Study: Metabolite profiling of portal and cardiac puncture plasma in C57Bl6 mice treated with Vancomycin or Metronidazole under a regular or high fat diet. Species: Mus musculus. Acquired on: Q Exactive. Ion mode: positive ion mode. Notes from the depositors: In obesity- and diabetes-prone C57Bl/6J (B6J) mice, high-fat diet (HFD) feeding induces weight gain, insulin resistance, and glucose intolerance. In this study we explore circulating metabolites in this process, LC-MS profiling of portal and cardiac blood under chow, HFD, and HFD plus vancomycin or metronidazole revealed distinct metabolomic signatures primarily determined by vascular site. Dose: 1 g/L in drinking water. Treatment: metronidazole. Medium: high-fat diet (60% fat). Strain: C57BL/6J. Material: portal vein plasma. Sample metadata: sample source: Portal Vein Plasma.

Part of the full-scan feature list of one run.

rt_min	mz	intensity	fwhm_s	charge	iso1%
8.78	349.015	1.6e6	4	1	11
8.78	262.163	1.3e6	4	1	14
8.78	188.034	4.3e5	5	-	-
8.78	148.132	1.9e5	4	-	-
8.78	607.368	4.2e5	6	1	7
8.79	102.127	2.7e6	3	-	-
8.79	606.365	1.5e6	7	2	61
8.79	104.106	8.5e5	2	-	-
8.79	159.076	4.1e5	4	1	7
8.80	274.222	2.5e5	3	1	14
8.82	132.138	2.2e5	4	1	6
8.83	102.127	2.5e6	1	-	-
8.83	84.959	4.1e5	2	-	-
8.83	428.279	2.0e5	5	2	61
8.84	221.168	2.9e5	4	2	22
8.85	584.854	3.0e5	7	-	-
8.87	84.959	1.1e6	2	-	-
8.87	111.038	4.0e5	2	-	-
8.88	217.080	1.4e6	4	1	11
8.88	128.070	1.8e5	8	-	-
8.90	323.215	1.2e6	2	1	20
8.90	163.109	2.2e6	4	-	-
8.90	628.377	1.7e6	8	2	59
8.90	345.197	3.3e5	2	-	-
8.90	255.942	3.0e5	7	-	-
8.90	100.111	2.8e5	2	-	-
8.90	239.147	2.6e5	188	-	-
8.90	149.023	1.9e5	1	-	-
8.91	184.093	2.2e6	4	1	11
8.91	200.067	3.5e5	4	-	-
8.91	102.033	4.9e5	5	-	-
8.91	160.039	1.7e5	4	-	-
8.92	99.531	2.1e5	8	-	-
8.92	141.065	9.7e5	6	-	-
8.92	111.038	6.4e5	5	-	-
8.92	129.978	2.4e5	8	-	-
8.93	248.147	9.1e5	5	-	-
8.93	296.968	1.8e5	6	-	-
8.93	152.946	5.1e5	15	-	-
8.93	122.546	3.6e5	6	-	-
